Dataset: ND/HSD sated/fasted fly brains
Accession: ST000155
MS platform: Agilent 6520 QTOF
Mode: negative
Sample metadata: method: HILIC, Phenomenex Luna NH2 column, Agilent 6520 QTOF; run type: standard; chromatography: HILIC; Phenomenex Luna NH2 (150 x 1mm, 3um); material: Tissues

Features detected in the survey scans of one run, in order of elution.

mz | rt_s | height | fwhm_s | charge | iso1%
176.981 | 9 | 7.5e2 | 5 | - | -
261.055 | 10 | 6.3e2 | 10 | - | -
177.041 | 11 | 8.9e2 | 5 | - | -
398.859 | 11 | 6.1e2 | 14 | - | -
338.895 | 15 | 9.0e2 | 39 | - | -
186.972 | 15 | 6.1e2 | 18 | - | -
173.955 | 21 | 1.6e3 | 6 | - | -
233.043 | 21 | 1.0e3 | 11 | - | -
208.069 | 22 | 1.3e3 | 28 | - | -
247.047 | 22 | 1.3e3 | 11 | - | -
156.946 | 22 | 8.5e2 | 6 | - | -
312.905 | 23 | 1.1e3 | 48 | - | -
274.877 | 23 | 6.4e2 | 17 | - | -
247.051 | 24 | 1.2e3 | 8 | - | -
233.047 | 25 | 1.0e3 | 12 | - | -
138.939 | 25 | 8.3e2 | 23 | - | -
1030.014 | 26 | 9.3e2 | 62 | - | -
398.864 | 26 | 6.9e2 | 50 | - | -
285.044 | 27 | 7.5e2 | 10 | - | -
261.057 | 27 | 7.1e2 | 8 | - | -
310.904 | 28 | 1.1e3 | 20 | - | -
256.237 | 28 | 6.2e2 | 15 | - | -
456.831 | 29 | 8.0e2 | 38 | - | -
330.912 | 29 | 6.7e2 | 10 | - | -
337.897 | 30 | 1.3e3 | 77 | - | -
435.083 | 31 | 8.4e2 | 19 | - | -
233.041 | 31 | 7.1e2 | 7 | - | -
310.900 | 32 | 1.2e3 | 9 | - | -
285.048 | 32 | 9.2e2 | 19 | - | -
727.992 | 33 | 6.4e2 | 56 | - | -
186.973 | 34 | 9.2e2 | 17 | - | -
352.854 | 34 | 8.0e2 | 33 | - | -
253.020 | 34 | 7.5e2 | 23 | - | -
177.038 | 35 | 8.7e2 | 29 | - | -
235.182 | 36 | 7.5e2 | 28 | - | -
364.889 | 38 | 6.3e2 | 22 | - | -
1042.032 | 40 | 7.0e2 | 9 | - | -
807.987 | 40 | 6.2e2 | 30 | - | -
397.867 | 41 | 8.5e2 | 21 | - | -
234.925 | 42 | 9.6e2 | 10 | - | -
